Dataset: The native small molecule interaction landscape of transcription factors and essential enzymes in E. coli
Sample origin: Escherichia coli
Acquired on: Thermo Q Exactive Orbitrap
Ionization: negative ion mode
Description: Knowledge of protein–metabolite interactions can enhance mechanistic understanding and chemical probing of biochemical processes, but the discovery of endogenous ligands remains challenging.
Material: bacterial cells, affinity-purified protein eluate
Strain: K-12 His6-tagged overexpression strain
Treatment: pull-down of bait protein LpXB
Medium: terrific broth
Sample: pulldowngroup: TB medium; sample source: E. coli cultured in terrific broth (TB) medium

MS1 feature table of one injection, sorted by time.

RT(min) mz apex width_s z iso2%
2.96 211.170 1.5e4 60 - -
2.98 178.071 4.7e4 86 - -
2.98 250.144 1.6e4 95 - -
3.00 224.077 3.4e4 77 - -
3.02 125.898 3.3e4 12 - -
3.02 269.078 2.4e4 36 - -
3.04 179.107 1.3e4 13 - -
3.04 231.123 1.1e4 9 - -
3.06 128.070 2.2e4 295 - -
3.06 169.069 1.4e4 49 - -
3.08 125.899 3.9e4 10 - -
3.08 239.059 1.5e4 53 - -
3.08 247.170 1.4e4 18 - -
3.08 168.102 1.4e4 56 - -
3.08 161.081 1.1e4 8 - -
3.11 270.215 1.6e4 151 - -
3.11 244.985 1.6e4 62 - -
3.11 147.044 1.4e4 17 - -
3.11 227.986 1.4e4 18 - -
3.11 562.798 1.3e4 6 - -
3.13 300.018 1.7e4 31 - -
3.13 245.066 1.3e4 23 - -
3.13 116.024 1.2e4 15 - -
3.15 258.134 1.6e4 24 - -
3.15 223.097 1.4e4 76 - -
3.15 350.838 1.1e4 15 - -
3.17 196.061 1.8e4 38 - -
3.17 313.931 1.5e4 26 - -
3.19 240.124 1.6e4 13 - -
3.19 181.013 1.2e4 10 - -
3.21 508.848 1.4e4 22 - -
3.21 149.096 1.1e4 17 - -
3.23 401.327 2.4e4 310 - -
3.23 452.817 1.1e4 10 - -
3.26 157.013 1.7e4 52 - -
3.28 341.288 1.7e4 141 - -
3.28 269.176 1.5e4 92 - -
3.28 107.049 1.3e4 47 - -
3.28 142.899 1.2e4 15 - -
3.30 209.118 1.7e4 133 - -
3.30 158.992 1.6e4 58 - -
3.30 293.124 1.2e4 9 - -
3.30 285.271 1.2e4 17 - -
3.30 201.039 1.2e4 9 - -
3.30 298.247 1.2e4 19 - -
3.30 281.139 1.1e4 10 - -
3.30 159.083 1.1e4 12 - -
3.32 150.956 2.1e4 85 - -
3.32 237.087 1.4e4 10 - -
3.34 125.034 1.9e4 203 - -
3.36 204.087 1.2e4 17 - -
3.38 235.118 2.2e4 169 - -
3.38 137.891 1.5e4 24 - -
3.38 293.175 1.4e4 33 - -
3.38 154.013 1.3e4 9 - -
3.38 144.054 1.3e4 8 - -
3.38 210.040 1.3e4 10 - -
3.41 125.899 6.3e4 14 - -
3.41 314.033 1.4e4 19 - -
3.41 355.340 1.2e4 19 - -
3.41 247.118 1.2e4 19 - -
3.43 188.092 2.7e4 215 - -
3.43 132.065 1.4e4 71 - -
3.45 259.082 1.6e4 26 - -
3.45 239.059 1.6e4 10 - -
3.45 211.170 1.5e4 24 - -
3.45 118.950 1.1e4 15 - -
3.47 283.191 1.9e4 187 - -
3.47 116.042 1.6e4 120 - -
3.47 149.079 1.4e4 21 - -
3.49 152.107 2.5e4 27 - -
3.49 222.040 1.6e4 12 - -
3.49 193.050 1.3e4 35 - -
3.51 125.899 7.6e4 9 - -
3.51 196.097 3.8e4 65 - -
3.53 304.900 1.3e4 19 - -
3.58 113.034 3.3e4 344 - -
3.58 330.308 1.9e4 142 - -
3.58 261.098 1.4e4 58 - -
3.58 245.066 1.1e4 6 - -
3.60 256.082 2.6e4 13 - -
3.60 107.049 1.5e4 9 - -
3.60 186.084 1.4e4 17 - -
3.62 116.938 2.4e4 106 - -
3.62 118.903 2.2e4 29 - -
3.62 116.906 2.0e4 26 - -
3.62 242.103 1.7e4 46 - -
3.62 224.092 1.6e4 5 - -
3.62 118.997 1.5e4 42 - -
3.62 234.932 1.5e4 9 - -
3.62 244.985 1.3e4 12 - -
3.64 125.899 8.8e4 13 - -
3.64 303.145 2.7e4 54 - -
3.64 305.124 2.1e4 54 - -
3.64 109.039 1.9e4 166 - -
3.64 152.985 1.6e4 19 - -
3.64 255.160 1.5e4 28 - -
3.66 291.145 5.8e4 24 - -
3.66 182.045 3.4e4 26 - -
3.66 319.140 1.8e4 19 - -
3.66 277.165 1.6e4 8 - -
3.66 247.170 1.5e4 37 - -
3.66 259.082 1.4e4 9 - -
3.68 270.135 2.2e4 5 - -
3.68 226.072 1.9e4 65 - -
3.68 328.049 1.9e4 9 - -
3.70 330.999 3.0e4 304 - -
3.70 167.107 1.4e4 38 - -
3.73 231.123 1.3e4 17 - -
3.73 436.844 1.3e4 9 - -
3.75 293.124 2.9e4 15 - -
3.77 167.034 4.7e4 22 - -
3.77 239.067 2.6e4 10 - -
3.77 162.981 2.1e4 129 - -
3.77 317.124 1.8e4 55 - -
3.77 158.992 1.8e4 22 - -
3.77 211.060 1.5e4 19 - -
3.77 141.029 1.3e4 41 - -
3.79 226.994 3.2e4 10 - -
3.79 307.139 2.1e4 55 - -
3.79 321.155 1.6e4 6 - -
3.79 245.139 1.4e4 29 - -
3.81 215.164 1.8e4 119 - -
3.83 161.035 1.8e4 127 - -
3.83 168.972 1.6e4 24 - -
3.85 334.150 5.4e4 10 - -
3.85 269.078 2.0e4 24 - -
3.85 299.113 1.7e4 40 - -
3.87 335.171 1.3e5 14 1 -
3.87 171.011 2.1e4 18 - -
3.87 137.096 1.4e4 109 - -
3.87 161.063 1.4e4 22 - -
3.90 225.185 1.7e4 136 - -
3.90 245.066 1.4e4 6 - -
3.94 275.150 2.0e4 86 - -
3.94 210.040 1.8e4 20 - -
3.94 195.029 1.6e4 14 - -
3.94 242.103 1.4e4 6 - -
3.94 197.902 1.4e4 9 - -
3.96 202.108 3.9e4 22 - -
3.96 363.166 1.5e4 18 - -
3.96 144.054 1.4e4 12 - -
3.98 325.165 3.2e4 8 - -
4.00 351.166 3.4e4 22 - -
4.02 177.055 2.1e4 281 - -
4.02 212.092 1.7e4 82 - -
4.02 150.008 1.7e4 63 - -
4.05 146.081 3.5e4 326 - -
4.05 149.079 1.5e4 9 - -
4.05 201.149 1.4e4 13 - -
4.07 166.123 3.0e4 23 - -
4.07 139.002 2.9e4 324 - -
4.07 275.104 2.2e4 5 - -
4.07 287.150 1.8e4 35 - -
4.07 189.127 1.7e4 156 - -
4.07 168.022 1.5e4 17 - -
4.07 313.165 1.4e4 12 - -
4.07 370.872 1.3e4 9 - -
4.09 210.113 3.6e4 29 - -
4.09 134.972 1.7e4 10 - -
4.09 259.082 1.6e4 20 - -
4.09 169.069 1.4e4 10 - -
4.09 214.942 1.4e4 19 - -
4.09 186.084 1.3e4 13 - -
4.11 253.083 1.1e5 9 - -
4.11 214.144 3.1e4 9 - -
4.11 168.102 2.2e4 91 - -
4.11 331.139 2.1e4 107 - -
4.11 409.207 1.9e4 9 - -
4.11 187.116 1.5e4 20 - -
4.13 309.170 5.4e4 9 - -
4.13 170.031 2.0e4 38 - -
4.13 286.002 1.7e4 49 - -
4.13 293.175 1.6e4 41 - -
4.13 116.894 1.5e4 9 - -
4.15 349.186 2.9e4 29 - -
4.15 170.035 2.6e4 168 - -
4.15 223.097 1.7e4 63 - -
4.15 130.991 1.3e4 6 - -
4.17 137.891 1.8e4 40 - -
4.17 147.047 1.4e4 15 - -
4.17 180.998 1.2e4 15 - -
4.19 327.145 1.5e4 15 - -
4.19 180.102 1.3e4 8 - -
4.22 405.213 2.7e4 22 - -
4.22 245.139 1.8e4 22 - -
4.24 393.213 6.6e4 17 - -
4.24 313.931 1.7e4 38 - -
4.24 281.160 1.4e4 10 - -
4.24 144.990 1.4e4 22 - -
4.26 311.186 5.3e4 6 - -
4.28 271.228 1.5e4 10 - -
4.30 150.063 1.4e4 28 - -
4.32 194.045 7.8e4 10 - -
4.36 239.059 1.5e4 17 - -
4.39 193.050 2.0e4 19 - -
4.39 161.035 1.8e4 27 - -
4.39 107.049 1.4e4 13 - -
4.39 154.964 1.3e4 13 - -
4.41 232.924 9.9e4 138 - -
4.41 226.006 3.0e4 93 - -
4.41 407.228 1.9e4 6 - -
4.41 169.069 1.7e4 17 - -
4.41 219.050 1.4e4 6 - -
4.41 167.107 1.4e4 14 - -
4.43 247.072 3.1e4 6 - -
4.43 194.988 2.3e4 42 - -
4.43 359.171 2.0e4 74 - -
4.43 132.867 1.9e4 19 - -
4.43 299.113 1.8e4 15 - -
4.43 150.956 1.6e4 8 - -
4.43 285.098 1.5e4 23 - -
4.45 116.894 1.7e4 24 - -
4.45 373.186 1.5e4 23 - -
4.47 198.113 1.1e5 9 - -
4.47 182.008 2.4e4 8 - -
4.47 154.123 2.1e4 8 - -
4.47 118.997 1.8e4 37 - -
4.47 130.991 1.6e4 23 - -
4.47 159.084 1.4e4 15 - -
4.49 281.139 1.9e4 23 - -
4.49 250.144 1.8e4 56 - -
4.49 244.985 1.5e4 8 - -
4.51 235.072 4.7e4 5 - -
4.51 350.839 2.0e4 111 - -
4.51 237.134 1.9e4 265 - -
4.51 159.080 1.7e4 10 - -
4.51 187.116 1.5e4 20 - -
4.54 146.986 6.0e4 26 - -
4.54 121.031 5.3e4 102 - -
4.54 170.031 1.5e4 5 - -
4.56 213.025 1.4e4 10 - -
4.58 324.859 1.2e4 8 - -
4.60 168.022 1.5e4 10 - -
4.60 191.070 1.5e4 10 - -
4.60 186.084 1.4e4 26 - -
4.62 451.254 3.4e4 18 - -
4.62 210.983 2.2e4 26 - -
4.62 303.145 2.0e4 14 - -
4.62 134.972 1.9e4 6 - -
4.62 158.992 1.9e4 33 - -
4.62 201.039 1.8e4 23 - -
4.64 226.071 5.7e4 9 - -
4.64 150.008 1.3e4 9 - -
4.66 228.160 1.2e5 8 - -
4.66 207.138 6.9e4 19 - -
4.66 420.187 2.3e4 5 - -
4.66 257.175 2.2e4 8 - -
4.66 195.138 1.9e4 73 - -
4.66 325.165 1.5e4 24 - -
4.66 193.050 1.5e4 15 - -
4.68 244.905 1.5e4 19 - -
4.68 247.170 1.5e4 13 - -
4.68 211.060 1.5e4 12 - -
4.71 1381.969 1.5e4 28 - -
4.73 165.058 1.1e5 9 - -
4.73 271.227 1.5e4 13 - -
4.73 144.054 1.5e4 9 - -
4.73 357.192 1.4e4 14 - -
4.75 267.123 6.3e4 67 - -
4.75 327.145 1.6e4 26 - -
4.77 250.144 1.8e4 15 - -
4.77 207.102 1.8e4 183 - -
4.77 293.175 1.7e4 14 - -
4.77 209.154 1.5e4 6 - -
4.77 116.042 1.4e4 38 - -
4.79 182.008 4.3e4 10 - -
4.81 193.099 1.2e5 8 - -
4.81 150.063 1.6e4 13 - -
4.81 242.212 1.4e4 18 - -
4.83 285.207 2.8e4 14 - -
4.83 186.981 2.5e4 13 - -
4.83 109.028 1.7e4 18 - -
4.83 300.018 1.5e4 15 - -
4.86 109.039 1.6e4 35 - -
4.86 154.964 1.6e4 27 - -
4.86 285.098 1.6e4 15 - -
4.86 324.860 1.5e4 14 - -
4.88 196.061 3.3e4 48 - -
4.88 227.004 2.2e4 92 - -
4.92 330.309 1.6e4 12 - -
4.92 239.059 1.5e4 20 - -
4.94 327.145 1.9e4 10 - -
4.94 190.980 1.7e4 24 - -
4.96 201.149 2.4e4 17 - -
4.96 214.942 1.8e4 29 - -
4.96 234.932 1.5e4 19 - -
4.96 245.139 1.4e4 13 - -
4.98 245.066 2.1e4 73 - -
5.00 194.939 3.8e4 285 - -
5.00 209.118 1.6e4 42 - -
5.03 123.080 2.1e4 205 - -
5.03 167.107 1.5e4 33 - -
5.03 355.176 1.5e4 12 - -
5.05 391.197 2.4e4 111 - -
5.05 341.160 1.8e4 42 - -
5.05 157.013 1.7e4 59 - -
5.05 261.098 1.7e4 28 - -
5.05 311.150 1.6e4 28 - -
5.05 227.986 1.6e4 10 - -
5.05 130.991 1.4e4 12 - -
5.07 302.985 2.1e4 118 - -
5.07 242.103 1.6e4 58 - -
5.07 137.096 1.5e4 14 - -
5.09 341.288 1.5e4 50 - -
5.11 173.956 1.0e5 181 - -
5.11 165.003 2.6e4 198 - -
5.11 253.082 2.1e4 13 - -
5.11 269.176 1.4e4 6 - -
5.13 155.030 4.1e4 9 - -
5.13 271.191 2.4e4 9 - -
5.13 259.155 1.7e4 11 - -
5.17 211.060 1.8e4 8 - -
5.17 180.998 1.7e4 32 - -
5.17 169.069 1.6e4 17 - -
5.17 233.066 1.5e4 15 - -
5.20 174.954 6.8e4 164 - -
5.20 152.985 2.1e4 77 - -
5.20 249.098 2.0e4 45 - -
5.20 285.098 1.9e4 27 - -
5.20 299.113 1.7e4 37 - -
5.20 204.087 1.7e4 17 - -
5.20 212.092 1.6e4 19 - -
5.20 223.097 1.6e4 46 - -
5.22 235.953 5.9e4 26 - -
5.22 195.050 2.6e4 104 - -
5.22 373.186 2.5e4 107 - -
5.22 135.047 2.5e4 10 - -
5.22 193.035 2.0e4 152 - -
5.22 168.102 1.9e4 48 - -
5.22 134.864 1.9e4 5 - -
5.22 221.066 1.8e4 27 - -
5.22 201.039 1.7e4 64 - -
5.22 275.150 1.6e4 34 - -
5.22 231.050 1.5e4 9 - -
5.24 172.974 2.4e4 198 - -
5.24 109.028 1.9e4 13 - -
5.24 219.050 1.9e4 31 - -
5.24 225.185 1.8e4 13 - -
5.24 343.139 1.7e4 27 - -
5.24 285.170 1.7e4 11 - -
5.26 166.992 3.1e4 6 - -
5.26 313.931 2.5e4 61 - -
5.26 178.814 1.8e4 11 - -
5.26 368.870 1.8e4 10 - -
5.26 205.035 1.4e4 11 - -
5.28 294.831 3.7e4 10 - -
5.28 290.893 3.1e4 39 - -
5.28 196.895 2.3e4 6 - -
5.28 387.202 1.8e4 20 - -
5.30 217.853 8.7e4 25 - -
5.30 176.935 4.3e4 19 - -
5.30 171.977 3.0e4 206 - -
5.30 149.063 3.0e4 206 - -
5.30 331.283 2.7e4 325 - -
5.30 251.129 1.5e4 20 - -
5.32 214.859 3.7e4 31 - -
5.32 180.841 3.6e4 37 - -
5.32 278.828 2.4e4 27 - -
5.32 351.860 2.1e4 10 - -
5.34 256.846 5.6e4 20 - -
5.34 300.018 3.1e4 39 - -
5.34 218.851 2.2e4 23 - -
5.34 207.102 2.0e4 19 - -
5.34 161.063 2.0e4 92 - -
5.34 144.074 2.0e4 275 - -
5.34 167.107 1.3e4 13 - -
5.37 240.087 4.6e4 19 - -
5.37 118.040 2.5e4 319 - -
5.39 112.998 3.7e4 354 - -
5.39 255.160 2.0e4 105 - -
5.39 116.042 1.5e4 10 - -
5.41 340.794 2.3e4 22 - -
5.41 125.034 2.0e4 38 - -
5.41 133.065 1.8e4 15 - -
5.41 187.116 1.6e4 10 - -
5.41 149.096 1.6e4 13 - -
5.41 186.084 1.5e4 11 - -
5.43 283.191 1.9e4 29 - -
5.43 250.144 1.9e4 15 - -
5.43 223.097 1.7e4 13 - -
5.45 144.102 1.9e4 13 - -
5.45 338.795 1.7e4 15 - -
5.47 337.796 2.0e4 19 - -
5.47 195.138 1.8e4 34 - -
5.47 107.049 1.8e4 17 - -
5.47 270.215 1.5e4 13 - -
5.47 210.113 1.4e4 14 - -
5.49 134.067 2.9e4 19 - -
5.49 241.870 2.3e4 36 - -
5.49 109.028 1.7e4 18 - -
5.49 207.065 1.4e4 9 - -
5.51 300.810 2.4e4 22 - -
5.51 1381.968 2.0e4 17 - -
5.51 341.288 1.9e4 15 - -
5.54 112.039 5.2e4 392 - -
5.56 215.164 7.1e4 6 - -
5.56 131.053 2.1e4 284 - -
5.56 188.100 2.0e4 252 - -
5.56 206.897 2.0e4 18 - -
